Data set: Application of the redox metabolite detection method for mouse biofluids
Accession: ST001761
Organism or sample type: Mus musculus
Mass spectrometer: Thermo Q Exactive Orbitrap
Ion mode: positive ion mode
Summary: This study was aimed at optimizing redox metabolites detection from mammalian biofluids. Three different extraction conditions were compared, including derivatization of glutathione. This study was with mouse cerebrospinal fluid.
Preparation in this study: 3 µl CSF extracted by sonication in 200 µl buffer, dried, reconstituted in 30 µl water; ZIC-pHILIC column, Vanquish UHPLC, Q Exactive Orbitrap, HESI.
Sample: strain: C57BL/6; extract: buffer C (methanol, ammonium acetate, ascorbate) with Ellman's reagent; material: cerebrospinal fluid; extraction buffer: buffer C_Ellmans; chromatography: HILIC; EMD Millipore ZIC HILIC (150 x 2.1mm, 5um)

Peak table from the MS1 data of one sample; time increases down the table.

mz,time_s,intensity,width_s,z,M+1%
351.937,764,2.0e4,11,-,-
415.211,766,3.9e4,70,-,-
236.222,766,3.7e4,94,-,-
158.118,766,2.5e4,22,-,-
106.086,766,2.3e4,24,-,-
317.149,766,2.2e4,11,-,-
107.070,766,2.1e4,24,-,-
122.060,766,1.9e4,13,-,-
305.268,766,1.9e4,11,-,-
441.162,769,1.0e5,7,-,-
185.092,769,8.6e4,9,-,-
82.014,769,6.2e4,524,-,-
143.081,769,3.1e4,9,-,-
181.090,769,2.7e4,24,-,-
521.381,769,2.5e4,22,-,-
185.117,769,2.5e4,20,-,-
156.149,769,2.4e4,15,-,-
112.039,769,2.4e4,15,-,-
115.112,769,2.3e4,18,-,-
188.129,769,2.3e4,9,-,-
278.268,769,2.1e4,24,-,-
153.102,769,1.9e4,9,-,-
133.097,771,6.5e4,20,-,-
75.093,771,2.7e4,15,-,-
208.191,771,2.5e4,11,-,-
405.299,771,2.4e4,9,-,-
520.104,773,3.7e4,22,-,-
177.112,773,2.4e4,9,-,-
180.044,773,2.4e4,11,-,-
287.221,773,2.0e4,11,-,-
217.950,773,1.9e4,20,-,-
116.071,775,7.5e4,24,-,-
366.066,775,7.2e4,24,-,-
115.087,775,2.8e4,18,-,-
280.162,775,2.5e4,11,-,-
251.070,775,2.5e4,11,-,-
278.247,775,2.0e4,11,-,-
371.021,777,5.1e4,18,-,-
347.071,777,3.8e4,18,-,-
199.108,777,3.1e4,28,-,-
178.131,777,3.1e4,66,-,-
125.096,777,2.7e4,9,-,-
212.164,777,2.4e4,15,-,-
614.482,777,1.8e4,11,-,-
162.099,780,2.9e4,55,-,-
512.415,780,2.7e4,24,-,-
612.180,780,2.3e4,26,-,-
403.305,782,4.0e4,162,-,-
327.077,782,3.2e4,108,-,-
280.104,782,2.8e4,44,-,-
312.167,782,2.7e4,44,-,-
236.113,782,2.7e4,11,-,-
351.937,782,2.6e4,11,-,-
132.077,784,1.2e5,9,-,-
177.039,784,9.5e4,15,-,-
221.003,784,8.8e4,18,-,-
129.066,784,3.6e4,28,-,-
163.079,784,3.6e4,9,-,-
140.126,784,2.7e4,28,-,-
130.933,784,2.6e4,26,-,-
112.039,784,2.3e4,9,-,-
297.057,784,2.2e4,11,-,-
156.149,786,2.6e4,18,-,-
273.960,786,1.9e4,9,-,-
141.051,788,1.1e5,524,-,-
197.008,788,3.4e4,166,-,-
143.118,788,2.8e4,9,-,-
74.060,788,2.8e4,68,-,-
229.235,788,2.6e4,39,-,-
220.919,788,2.6e4,15,-,-
476.321,788,2.5e4,11,-,-
109.101,788,2.4e4,15,-,-
180.102,788,2.2e4,13,-,-
280.162,788,1.9e4,9,-,-
580.322,790,5.1e4,20,-,-
372.065,790,4.2e4,55,-,-
148.025,790,3.9e4,68,-,-
535.264,790,3.9e4,55,-,-
202.068,790,3.5e4,59,-,-
251.046,790,3.1e4,28,-,-
238.180,790,3.1e4,28,-,-
460.269,790,3.1e4,52,-,-
172.097,790,3.0e4,72,-,-
394.352,790,3.0e4,57,-,-
457.157,790,2.9e4,9,-,-
122.096,790,2.9e4,74,-,-
230.140,790,2.8e4,44,-,-
449.366,790,2.8e4,13,-,-
362.210,790,2.8e4,28,-,-
437.345,790,2.8e4,11,-,-
336.310,790,2.5e4,26,-,-
211.169,790,2.5e4,44,-,-
139.075,790,2.5e4,20,-,-
237.169,790,2.5e4,33,-,-
186.185,790,2.5e4,31,-,-
138.055,790,2.5e4,20,-,-
124.112,790,2.5e4,22,-,-
242.985,790,2.0e4,11,-,-
247.226,790,1.9e4,13,-,-
117.102,793,3.2e4,46,-,-
521.381,793,2.5e4,9,-,-
154.134,793,2.5e4,13,-,-
168.138,793,2.4e4,20,-,-
173.201,793,2.4e4,20,-,-
274.994,793,2.1e4,22,-,-
157.122,793,2.1e4,9,-,-
425.287,793,1.9e4,28,-,-
758.219,795,2.8e4,24,-,-
183.102,795,2.3e4,28,-,-
708.487,795,2.3e4,11,-,-
131.086,795,2.0e4,33,-,-
196.105,795,2.0e4,9,-,-
322.909,795,2.0e4,11,-,-
102.091,797,2.9e4,26,-,-
685.201,797,2.2e4,20,-,-
512.415,797,2.2e4,9,-,-
364.136,797,2.2e4,15,-,-
614.482,797,2.1e4,24,-,-
161.128,799,1.1e5,24,-,-
139.018,799,1.0e5,13,-,-
74.094,799,3.8e4,39,-,-
177.055,799,3.6e4,44,-,-
144.102,799,3.2e4,35,-,-
417.039,799,2.2e4,13,-,-
185.165,799,1.9e4,9,-,-
189.135,801,5.0e4,24,-,-
101.060,801,2.8e4,20,-,-
223.063,801,2.6e4,22,-,-
304.299,801,2.5e4,13,-,-
220.177,801,2.0e4,15,-,-
274.910,804,2.6e4,20,-,-
280.162,804,2.3e4,15,-,-
169.086,804,2.1e4,13,-,-
289.273,804,2.1e4,13,-,-
234.149,804,2.0e4,15,-,-
277.179,806,2.6e4,15,-,-
332.999,806,2.6e4,55,-,-
521.381,806,2.5e4,15,-,-
112.039,806,2.0e4,15,-,-
100.039,806,1.9e4,24,-,-
125.096,808,2.2e4,13,-,-
177.039,810,5.8e4,9,-,-
104.107,810,4.2e4,59,-,-
101.071,810,3.3e4,22,-,-
142.086,810,3.2e4,22,-,-
141.139,810,2.9e4,72,-,-
570.456,810,2.9e4,24,-,-
170.117,810,2.8e4,11,-,-
250.051,810,2.6e4,33,-,-
140.126,810,2.3e4,20,-,-
230.140,810,2.1e4,9,-,-
369.053,812,3.7e4,13,-,-
238.180,812,2.6e4,20,-,-
196.118,812,2.6e4,31,-,-
252.123,812,2.5e4,13,-,-
116.071,812,2.3e4,15,-,-
278.268,812,2.2e4,24,-,-
317.149,812,2.2e4,22,-,-
309.227,812,2.2e4,13,-,-
308.885,815,2.6e4,11,-,-
457.157,815,2.4e4,24,-,-
464.143,815,2.3e4,22,-,-
391.035,815,2.2e4,11,-,-
247.226,815,2.0e4,11,-,-
408.272,817,3.7e4,129,-,-
468.389,817,3.3e4,61,-,-
106.086,817,3.1e4,9,-,-
113.060,817,3.1e4,17,-,-
358.979,817,3.1e4,132,-,-
158.117,817,2.9e4,17,-,-
206.067,817,2.7e4,127,-,-
188.129,817,2.5e4,46,-,-
154.123,817,2.5e4,13,-,-
297.057,817,2.4e4,31,-,-
220.919,817,2.3e4,26,-,-
222.112,817,2.1e4,17,-,-
197.153,817,2.0e4,9,-,-
268.893,819,4.3e4,59,-,-
316.188,819,4.2e4,84,-,-
167.106,819,4.2e4,142,-,-
98.984,819,4.1e4,22,-,-
154.086,819,3.6e4,59,-,-
493.349,819,3.1e4,46,-,-
327.252,819,2.8e4,20,-,-
130.933,819,2.7e4,17,-,-
287.221,819,2.5e4,20,-,-
141.066,819,2.3e4,9,-,-
291.252,819,2.0e4,9,-,-
200.201,819,1.9e4,9,-,-
273.960,821,2.6e4,11,-,-
244.933,821,2.5e4,59,-,-
166.064,821,2.0e4,11,-,-
137.984,823,2.6e4,18,-,-
274.910,823,2.5e4,17,-,-
170.117,823,2.3e4,9,-,-
512.415,823,2.2e4,15,-,-
189.148,823,1.9e4,9,-,-
418.961,825,5.7e4,15,-,-
158.173,825,3.9e4,47,-,-
244.190,825,3.2e4,319,-,-
362.210,825,2.9e4,54,-,-
129.066,825,2.8e4,28,-,-
685.201,825,2.7e4,102,-,-
109.101,825,2.7e4,11,-,-
120.024,825,2.6e4,9,-,-
440.942,825,2.5e4,18,-,-
220.182,825,2.4e4,11,-,-
226.159,825,2.1e4,11,-,-
170.129,825,1.9e4,11,-,-
441.162,828,7.0e4,18,-,-
256.263,828,3.5e4,35,-,-
143.081,828,2.5e4,11,-,-
157.122,828,2.1e4,11,-,-
229.235,830,2.8e4,15,-,-
236.897,830,2.5e4,57,-,-
142.086,830,2.4e4,11,-,-
130.933,830,2.2e4,9,-,-
249.108,832,8.1e4,15,-,-
177.039,832,4.8e4,18,-,-
355.154,832,4.6e4,68,-,-
261.121,832,4.2e4,42,-,-
535.264,832,4.0e4,55,-,-
234.148,832,3.2e4,20,-,-
219.983,832,2.6e4,15,-,-
117.102,832,2.6e4,26,-,-
118.068,832,2.6e4,112,-,-
304.299,832,2.6e4,11,-,-
155.081,832,2.4e4,9,-,-
126.103,832,2.4e4,9,-,-
215.164,832,2.2e4,27,-,-
96.957,834,5.8e4,274,-,-
371.021,834,3.5e4,13,-,-
156.102,834,2.4e4,15,-,-
366.066,836,5.6e4,21,-,-
173.165,836,3.7e4,68,-,-
260.912,836,2.7e4,62,-,-
464.143,839,3.1e4,50,-,-
222.112,839,2.9e4,26,-,-
521.380,841,2.1e4,10,-,-
294.206,842,2.6e4,26,-,-
612.181,842,2.3e4,20,-,-
752.513,842,2.1e4,20,-,-
308.279,842,2.0e4,16,-,-
180.102,842,2.0e4,26,-,-
230.175,844,2.6e4,258,-,-
197.154,844,2.6e4,153,-,-
194.154,844,2.4e4,31,-,-
100.039,844,2.2e4,19,-,-
115.112,844,2.2e4,73,-,-
439.220,844,2.1e4,15,-,-
126.091,844,2.0e4,47,-,-
520.436,844,1.9e4,11,-,-
191.077,845,1.2e5,21,-,-
129.102,845,6.3e4,20,-,-
557.246,845,5.4e4,118,-,-
84.081,845,4.9e4,22,-,-
98.984,845,3.9e4,14,-,-
409.183,845,3.7e4,84,-,-
238.180,845,3.6e4,25,-,-
444.331,845,3.5e4,80,-,-
336.310,845,3.4e4,23,-,-
173.153,845,2.8e4,41,-,-
131.086,845,2.6e4,41,-,-
417.238,845,2.6e4,41,-,-
249.067,845,2.4e4,15,-,-
166.064,845,2.3e4,49,-,-
174.112,845,2.2e4,26,-,-
297.040,845,2.2e4,14,-,-
225.052,847,2.8e4,15,-,-
177.109,847,2.3e4,21,-,-
123.080,847,2.3e4,30,-,-
127.112,847,2.1e4,33,-,-
231.069,848,4.3e4,25,-,-
209.074,848,3.9e4,19,-,-
309.227,848,3.0e4,45,-,-
267.112,848,2.9e4,15,-,-
686.199,848,2.1e4,11,-,-
425.287,848,1.9e4,12,-,-
169.095,850,7.2e4,21,-,-
214.180,850,4.3e4,133,-,-
191.103,850,3.4e4,17,-,-
358.200,850,3.4e4,19,-,-
117.102,850,3.0e4,42,-,-
305.268,850,2.8e4,30,-,-
708.487,850,2.6e4,114,-,-
266.078,850,2.6e4,19,-,-
493.349,850,2.5e4,35,-,-
327.252,850,2.5e4,82,-,-
154.050,850,2.4e4,32,-,-
114.066,850,2.2e4,25,-,-
300.201,850,2.2e4,34,-,-
344.227,850,2.2e4,17,-,-
129.139,850,2.1e4,30,-,-
304.299,850,2.0e4,14,-,-
140.107,850,2.0e4,33,-,-
326.279,850,2.0e4,23,-,-
111.117,850,1.9e4,14,-,-
154.123,851,4.7e4,20,-,-
150.027,851,3.0e4,223,-,-
193.122,851,2.0e4,19,-,-
200.201,851,2.0e4,14,-,-
98.984,853,4.3e4,9,-,-
199.091,853,4.1e4,25,-,-
251.046,853,2.5e4,324,-,-
140.143,853,2.2e4,18,-,-
159.157,853,1.9e4,12,-,-
203.955,856,3.5e4,283,-,-
445.119,856,2.3e4,32,-,-
183.138,856,2.0e4,29,-,-
181.122,856,1.9e4,38,-,-
394.352,857,3.4e4,41,-,-
380.336,857,2.8e4,69,-,-
493.406,857,2.0e4,18,-,-
179.064,859,3.2e4,280,-,-
472.339,859,2.7e4,35,-,-
400.305,859,2.2e4,12,-,-
314.146,859,2.1e4,28,-,-
127.075,860,2.4e4,48,-,-
99.055,860,2.2e4,29,-,-
223.096,860,2.1e4,39,-,-
247.184,860,2.0e4,18,-,-
139.018,862,1.0e5,9,-,-
137.071,862,4.5e4,44,-,-
512.415,862,2.3e4,48,-,-
115.075,862,2.0e4,78,-,-
244.933,863,2.5e4,35,-,-
157.086,863,1.9e4,14,-,-
488.300,865,3.5e4,147,-,-
118.123,865,2.2e4,21,-,-
137.046,865,2.0e4,37,-,-
153.102,866,2.2e4,18,-,-
139.087,866,2.0e4,23,-,-
181.170,866,1.9e4,8,-,-
125.096,868,3.2e4,328,-,-
195.974,868,2.9e4,165,-,-
190.050,868,2.6e4,195,-,-
126.103,868,2.5e4,32,-,-
144.102,868,2.1e4,32,-,-
111.117,868,2.0e4,15,-,-
304.299,868,1.9e4,21,-,-
215.164,869,2.1e4,17,-,-
98.984,871,4.5e4,32,-,-
252.123,872,2.7e4,139,-,-
185.153,872,2.1e4,47,-,-
103.131,874,2.5e4,63,-,-
220.177,875,2.6e4,244,-,-
401.010,875,2.5e4,27,-,-
155.154,875,2.2e4,20,-,-
201.160,875,2.1e4,45,-,-
140.971,875,1.9e4,12,-,-
169.086,877,2.5e4,51,-,-
123.080,877,2.1e4,18,-,-
180.044,877,2.1e4,14,-,-
305.268,879,2.7e4,12,-,-
218.895,879,2.5e4,85,-,-
759.220,879,2.1e4,39,-,-
130.097,880,4.0e4,35,-,-
159.157,880,2.5e4,20,-,-
336.310,880,2.0e4,26,-,-
121.101,880,1.9e4,11,-,-
174.001,882,3.1e4,55,-,-
175.126,882,2.6e4,9,-,-
181.122,882,2.3e4,48,-,-
219.083,882,2.3e4,12,-,-
760.217,882,1.9e4,15,-,-
139.075,883,2.8e4,71,-,-
220.182,883,2.4e4,51,-,-
280.162,883,2.4e4,95,-,-
400.253,883,2.2e4,6,-,-
367.005,883,2.2e4,39,-,-
457.941,883,2.0e4,9,-,-
465.376,885,3.7e4,104,-,-
570.456,885,2.9e4,54,-,-
287.221,885,2.7e4,83,-,-
169.170,885,2.4e4,47,-,-
144.102,885,2.2e4,11,-,-
184.130,886,8.6e4,27,-,-
176.116,886,7.5e4,27,-,-
74.099,886,6.0e4,14,-,-
158.092,886,5.0e4,24,-,-
372.065,886,4.9e4,56,-,-
138.105,886,3.3e4,23,-,-
256.263,886,3.3e4,102,-,-
437.345,886,3.0e4,122,-,-
187.132,886,2.8e4,30,-,-
434.955,886,2.8e4,15,-,-
458.031,886,2.7e4,26,-,-
472.339,886,2.6e4,86,-,-
491.947,886,2.2e4,23,-,-
157.086,886,2.2e4,23,-,-
91.054,886,2.2e4,12,-,-
203.143,886,2.0e4,29,-,-
172.141,886,1.8e4,6,-,-
456.938,888,1.2e5,20,-,-
268.104,888,4.9e4,89,-,-
98.984,888,4.5e4,103,-,-
185.118,888,4.0e4,20,-,-
116.071,888,3.6e4,38,-,-
513.929,888,2.9e4,20,-,-
229.091,888,2.9e4,20,-,-
